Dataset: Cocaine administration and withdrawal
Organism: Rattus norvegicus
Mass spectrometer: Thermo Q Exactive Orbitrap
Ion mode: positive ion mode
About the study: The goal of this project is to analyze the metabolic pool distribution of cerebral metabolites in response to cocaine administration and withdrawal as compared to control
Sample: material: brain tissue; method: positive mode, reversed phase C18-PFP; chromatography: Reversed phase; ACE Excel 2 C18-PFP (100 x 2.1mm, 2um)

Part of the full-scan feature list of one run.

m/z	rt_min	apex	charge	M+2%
535.8	3.97	4.8e4	-	-
843.4	3.97	4.1e4	-	-
853.8	3.97	3.8e4	-	-
836.8	3.97	3.6e4	1	-
823.0	3.97	3.4e4	1	-
858.5	3.97	3.1e4	1	-
918.1	3.97	2.8e4	-	-
787.7	3.97	2.7e4	-	-
317.2	3.98	4.7e4	-	-
516.1	3.98	3.0e4	-	-
922.0	3.98	2.9e4	-	-
329.4	3.98	2.8e4	-	-
864.6	3.98	2.7e4	-	-
95.5	3.98	1.2e5	-	-
203.1	3.98	5.3e4	-	-
305.1	3.98	5.2e4	-	-
219.4	3.99	4.9e4	-	-
225.1	3.99	3.2e4	-	-
887.7	3.99	2.8e4	-	-
258.1	4.00	2.9e4	-	-
557.8	4.00	6.5e4	1	-
548.4	4.00	5.3e4	1	-
538.3	4.00	5.0e4	1	-
242.1	4.00	4.9e4	-	-
234.0	4.00	4.1e4	-	-
170.2	4.00	3.7e4	-	-
862.0	4.00	3.1e4	-	-
975.3	4.00	2.8e4	-	-
875.7	4.01	2.8e4	1	-
918.4	4.01	2.8e4	-	-
878.7	4.01	2.6e4	-	-
374.3	4.01	2.6e4	-	-
298.2	4.02	8.0e4	-	-
773.9	4.02	7.1e4	-	-
299.2	4.02	4.8e4	-	-
428.3	4.02	3.8e4	1	-
936.8	4.02	3.6e4	-	-
498.8	4.02	2.6e4	-	-
768.3	4.03	7.1e4	1	-
340.3	4.03	5.1e4	1	17
775.6	4.03	3.0e4	-	-
794.3	4.03	2.6e4	-	-
392.7	4.04	2.9e4	-	-
569.0	4.05	9.1e4	1	29
957.9	4.05	6.6e4	1	24
560.3	4.05	3.9e4	-	-
579.9	4.05	3.6e4	-	-
391.0	4.05	3.6e4	-	-
957.2	4.05	5.6e4	-	-
334.1	4.05	5.0e4	-	-
951.6	4.05	4.8e4	1	-
869.9	4.05	3.7e4	-	-
917.0	4.06	5.2e4	-	-
764.2	4.06	4.4e4	-	-
849.9	4.06	3.0e4	-	-
851.8	4.06	2.9e4	-	-
407.1	4.07	4.0e4	-	-
405.8	4.08	8.0e4	-	-
590.9	4.08	6.3e4	-	-
852.3	4.08	3.7e4	-	-
907.5	4.08	3.6e4	-	-
602.0	4.08	3.3e4	-	-
582.3	4.08	3.1e4	1	-
593.1	4.08	2.9e4	-	-
975.6	4.08	5.0e4	-	-
816.2	4.08	4.7e4	-	-
974.8	4.08	4.1e4	-	-
592.3	4.08	2.9e4	-	-
602.7	4.08	2.7e4	-	-
363.0	4.09	3.2e4	-	-
362.1	4.09	2.6e4	-	-
328.3	4.10	2.7e4	-	-
241.2	4.10	2.6e4	-	-
129.2	4.10	9.1e4	-	-
300.3	4.10	5.7e4	-	-
301.3	4.10	3.4e4	-	-
613.0	4.11	5.5e4	-	-
414.7	4.11	3.4e4	-	-
604.4	4.11	3.3e4	-	-
403.2	4.11	2.8e4	-	-
866.5	4.11	2.7e4	-	-
861.5	4.12	3.9e4	-	-
884.7	4.12	3.0e4	-	-
831.7	4.12	2.7e4	-	-
304.1	4.12	2.7e4	-	-
211.2	4.13	1.0e5	-	-
848.3	4.13	9.5e4	1	-
194.2	4.13	7.5e4	-	-
925.8	4.13	5.7e4	-	-
862.3	4.13	4.2e4	-	-
326.0	4.13	3.9e4	-	-
302.1	4.13	3.1e4	-	-
991.4	4.13	3.0e4	-	-
751.2	4.13	3.0e4	-	-
867.5	4.13	2.7e4	-	-
958.6	4.13	2.6e4	-	-
915.8	4.13	1.2e5	1	23
913.4	4.13	1.1e5	-	-
926.5	4.13	1.0e5	1	-
981.5	4.13	1.0e5	-	-
921.3	4.13	7.9e4	1	-
989.7	4.13	7.9e4	-	-
955.8	4.13	7.5e4	1	-
996.7	4.13	6.9e4	1	-
745.4	4.13	6.5e4	-	-
994.6	4.13	6.2e4	-	-
910.7	4.13	5.2e4	1	-
794.2	4.13	4.3e4	-	-
952.4	4.13	3.8e4	-	-
857.3	4.13	3.5e4	-	-
861.0	4.13	3.4e4	-	-
812.9	4.14	1.2e5	1	20
975.8	4.14	1.1e5	1	-
643.4	4.14	1.0e5	1	-
981.1	4.14	8.6e4	-	-
435.1	4.14	8.5e4	-	-
843.0	4.14	6.0e4	-	-
635.1	4.14	5.2e4	-	-
928.4	4.14	4.7e4	-	-
894.7	4.14	4.7e4	-	-
992.8	4.14	4.4e4	1	-
429.5	4.14	4.0e4	-	-
873.1	4.14	3.8e4	-	-
906.9	4.14	3.7e4	-	-
842.2	4.14	3.6e4	-	-
833.6	4.14	3.5e4	1	-
851.1	4.14	3.2e4	-	-
331.2	4.14	3.2e4	-	-
964.7	4.14	2.7e4	-	-
941.6	4.14	2.6e4	-	-
908.0	4.15	1.2e5	-	-
894.2	4.15	9.1e4	1	-
873.4	4.15	7.7e4	1	-
929.9	4.15	4.9e4	1	-
841.8	4.15	4.3e4	-	-
997.2	4.15	4.1e4	-	-
898.9	4.15	3.7e4	1	-
844.4	4.15	3.5e4	-	-
798.3	4.15	3.4e4	1	-
925.1	4.15	3.0e4	-	-
852.0	4.15	3.0e4	-	-
796.3	4.15	2.8e4	-	-
792.5	4.15	2.7e4	-	-
892.6	4.15	2.6e4	-	-
976.5	4.15	5.7e4	-	-
845.8	4.15	4.8e4	-	-
796.9	4.15	3.5e4	-	-
844.9	4.15	3.4e4	-	-
919.8	4.15	2.9e4	-	-
665.4	4.16	1.2e5	-	-
978.0	4.16	4.1e4	-	-
983.8	4.16	3.5e4	-	-
855.6	4.16	3.3e4	-	-
173.0	4.17	9.5e4	-	-
97.9	4.17	8.6e4	-	-
451.4	4.17	6.8e4	-	-
444.1	4.17	6.3e4	-	-
657.0	4.17	4.8e4	-	-
445.0	4.17	4.3e4	-	-
438.4	4.17	4.3e4	-	-
432.6	4.17	3.8e4	-	-
648.4	4.17	3.0e4	-	-
668.1	4.17	2.9e4	-	-
963.5	4.17	2.8e4	-	-
346.2	4.18	6.1e4	-	-
201.0	4.18	5.8e4	-	-
942.6	4.18	5.0e4	-	-
347.3	4.18	3.8e4	-	-
884.3	4.18	2.8e4	-	-
785.9	4.18	2.7e4	-	-
810.9	4.18	9.4e4	-	-
315.1	4.18	5.9e4	-	-
298.2	4.18	5.4e4	-	-
943.0	4.18	4.6e4	-	-
299.2	4.18	3.8e4	-	-
316.1	4.18	2.7e4	-	-
688.2	4.19	6.4e4	-	-
887.6	4.19	5.7e4	1	-
995.8	4.19	5.5e4	-	-
679.0	4.19	5.1e4	-	-
453.3	4.19	4.2e4	1	-
821.0	4.19	3.3e4	1	-
687.5	4.20	1.1e5	-	-
823.8	4.20	6.3e4	1	-
447.4	4.20	4.6e4	-	-
814.1	4.20	4.1e4	-	-
876.2	4.20	3.8e4	1	-
882.8	4.20	3.7e4	1	-
886.5	4.20	3.5e4	-	-
878.1	4.20	3.4e4	-	-
828.0	4.20	3.2e4	1	-
959.8	4.20	2.6e4	-	-
458.6	4.21	3.1e4	-	-
881.5	4.21	3.1e4	-	-
893.0	4.21	2.9e4	-	-
951.5	4.21	2.6e4	-	-
224.2	4.21	7.4e4	-	-
871.8	4.21	6.3e4	-	-
885.7	4.21	3.5e4	-	-
790.0	4.21	3.5e4	-	-
907.5	4.21	3.3e4	-	-
784.1	4.21	3.2e4	-	-
970.9	4.21	3.1e4	1	-
864.8	4.22	1.2e5	1	15
709.5	4.22	9.3e4	1	-
473.4	4.22	6.5e4	-	-
949.9	4.22	5.6e4	1	-
480.8	4.22	5.4e4	-	-
467.7	4.22	5.0e4	-	-
885.3	4.22	4.2e4	-	-
946.2	4.22	3.7e4	-	-
953.2	4.22	2.9e4	-	-
937.7	4.23	1.2e5	1	-
953.9	4.23	1.2e5	1	-
940.5	4.23	1.0e5	-	-
936.9	4.23	8.3e4	-	-
294.3	4.23	6.6e4	-	-
474.3	4.23	5.5e4	-	-
947.4	4.23	4.5e4	-	-
935.9	4.23	4.1e4	-	-
887.9	4.23	4.1e4	-	-
957.3	4.23	3.3e4	-	-
929.3	4.23	3.0e4	1	-
972.8	4.23	2.8e4	-	-
926.9	4.23	2.8e4	-	-
286.3	4.24	8.6e4	-	-
953.0	4.24	5.9e4	-	-
731.6	4.24	5.1e4	-	-
287.3	4.24	4.1e4	-	-
285.2	4.24	3.9e4	-	-
999.8	4.24	3.0e4	-	-
488.1	4.24	6.8e4	-	-
732.4	4.24	5.8e4	-	-
890.3	4.24	4.2e4	-	-
303.1	4.24	2.7e4	-	-
495.3	4.25	6.6e4	1	-
482.4	4.25	5.9e4	1	-
390.9	4.26	3.8e4	-	-
219.1	4.26	2.8e4	-	-
753.6	4.27	8.2e4	-	-
510.1	4.27	7.7e4	-	-
497.1	4.27	7.5e4	-	-
206.6	4.27	5.2e4	-	-
503.7	4.27	3.3e4	-	-
924.3	4.27	2.6e4	-	-
917.0	4.28	1.3e5	-	-
925.4	4.28	2.7e4	1	-
90.2	4.29	1.2e5	-	-
977.1	4.29	6.4e4	-	-
368.3	4.29	3.1e4	-	-
390.2	4.29	2.9e4	-	-
984.0	4.29	2.6e4	1	-
511.7	4.29	8.7e4	-	-
971.7	4.29	7.9e4	1	-
517.4	4.29	5.8e4	-	-
506.2	4.29	5.6e4	1	-
979.3	4.29	4.7e4	1	-
775.7	4.29	4.3e4	-	-
966.2	4.30	7.9e4	-	-
117.2	4.30	4.0e4	-	-
979.8	4.30	3.9e4	-	-
775.3	4.30	3.8e4	-	-
176.1	4.30	3.1e4	-	-
995.5	4.30	2.7e4	-	-
198.9	4.31	1.0e5	-	-
187.0	4.31	9.6e4	-	-
977.9	4.31	8.6e4	-	-
206.2	4.31	5.1e4	-	-
203.1	4.31	4.8e4	-	-
240.1	4.31	4.3e4	-	-
174.2	4.31	4.2e4	-	-
323.2	4.31	3.6e4	-	-
216.2	4.31	3.6e4	-	-
965.6	4.31	3.0e4	-	-
329.2	4.31	2.8e4	-	-
532.2	4.32	9.3e4	1	14
526.5	4.32	8.5e4	-	-
539.5	4.32	7.8e4	-	-
520.6	4.32	7.3e4	-	-
307.2	4.32	7.0e4	1	-
323.9	4.32	6.5e4	-	-
797.6	4.32	4.6e4	1	-
533.6	4.32	3.3e4	1	-
801.4	4.32	3.3e4	-	-
306.5	4.32	3.0e4	-	-
204.1	4.32	5.1e4	-	-
208.9	4.32	3.6e4	-	-
190.1	4.32	2.9e4	-	-
178.1	4.32	2.7e4	-	-
282.2	4.32	2.6e4	-	-
964.6	4.33	6.0e4	-	-
913.5	4.33	4.2e4	-	-
86.6	4.33	4.0e4	-	-
541.4	4.33	3.0e4	-	-
546.8	4.34	1.1e5	1	-
541.1	4.34	8.3e4	1	-
535.4	4.34	7.6e4	-	-
554.6	4.34	5.0e4	-	-
816.9	4.34	4.6e4	-	-
548.1	4.34	4.4e4	-	-
819.8	4.34	3.7e4	1	-
954.0	4.34	5.5e4	1	-
208.2	4.34	5.1e4	-	-
974.3	4.34	4.6e4	-	-
967.2	4.34	4.6e4	1	-
888.0	4.34	4.4e4	-	-
991.9	4.34	3.6e4	-	-
549.2	4.34	3.4e4	-	-
380.2	4.34	3.3e4	1	-
819.4	4.34	3.1e4	1	-
990.2	4.35	6.2e4	-	-
562.5	4.35	5.3e4	-	-
906.7	4.35	3.4e4	-	-
961.8	4.35	2.7e4	-	-
568.8	4.36	8.7e4	1	-
555.9	4.36	8.5e4	-	-
561.5	4.36	8.2e4	-	-
865.5	4.36	6.7e4	-	-
550.1	4.36	6.3e4	1	-
876.0	4.36	5.7e4	-	-
883.7	4.36	3.6e4	-	-
841.7	4.36	3.4e4	1	-
872.3	4.36	3.3e4	-	-
855.2	4.37	4.9e4	-	-
873.1	4.37	4.6e4	1	-
986.4	4.37	4.2e4	-	-
956.9	4.37	3.8e4	1	-
802.0	4.37	3.5e4	-	-
943.8	4.37	3.3e4	-	-
445.3	4.37	2.8e4	-	-
268.8	4.37	2.7e4	-	-
161.0	4.37	7.9e4	-	-
577.5	4.37	3.6e4	-	-
204.8	4.38	1.1e5	-	-
583.6	4.38	9.7e4	-	-
575.9	4.38	6.5e4	-	-
864.0	4.38	3.2e4	-	-
442.3	4.38	3.1e4	-	-
228.2	4.38	3.1e4	-	-
232.1	4.38	2.8e4	-	-
441.1	4.38	2.7e4	-	-
994.2	4.38	2.7e4	-	-
987.7	4.39	7.1e4	-	-
570.2	4.39	4.2e4	1	-
863.2	4.39	3.4e4	-	-
973.8	4.39	3.1e4	-	-
917.6	4.39	2.8e4	-	-
976.7	4.39	1.1e5	1	14
242.0	4.39	1.0e5	-	-
981.9	4.39	7.0e4	-	-
598.1	4.39	6.8e4	-	-
585.2	4.39	6.6e4	-	-
590.7	4.39	6.0e4	-	-
452.1	4.39	5.9e4	1	-
989.9	4.39	5.8e4	-	-
231.0	4.39	5.5e4	-	-
579.4	4.39	4.5e4	-	-
833.5	4.39	4.4e4	-	-
591.8	4.39	4.3e4	-	-
983.6	4.39	4.3e4	1	-
998.2	4.39	4.1e4	1	-
214.1	4.39	3.8e4	-	-
929.6	4.39	3.7e4	1	-
996.9	4.39	3.4e4	-	-
933.9	4.39	3.1e4	-	-
936.6	4.39	3.0e4	-	-
920.5	4.40	1.0e5	1	-
914.5	4.40	1.0e5	1	21
909.1	4.40	9.9e4	-	-
779.1	4.40	3.9e4	-	-
926.8	4.40	3.0e4	-	-
987.2	4.40	2.8e4	-	-
968.9	4.40	2.7e4	-	-
599.5	4.40	2.6e4	-	-
454.4	4.41	8.1e4	1	-
600.0	4.41	5.4e4	-	-
206.9	4.41	5.2e4	-	-
594.1	4.41	4.9e4	-	-
920.0	4.41	4.9e4	1	-
909.8	4.41	3.9e4	-	-
826.7	4.41	3.8e4	-	-
832.6	4.41	3.4e4	-	-
927.7	4.41	3.2e4	-	-
348.0	4.41	2.6e4	-	-
463.0	4.41	6.2e4	-	-
208.4	4.41	5.1e4	-	-
330.1	4.41	4.7e4	-	-
464.1	4.41	4.1e4	-	-
606.8	4.41	3.9e4	-	-
614.0	4.41	2.7e4	-	-
840.4	4.42	4.8e4	-	-
606.3	4.42	3.3e4	-	-
612.2	4.42	3.0e4	-	-
474.0	4.43	9.6e4	1	-
627.5	4.43	5.4e4	-	-
614.5	4.43	4.3e4	-	-
461.2	4.43	2.8e4	-	-
469.5	4.43	2.7e4	-	-
456.8	4.43	2.6e4	-	-
175.0	4.44	4.9e4	-	-
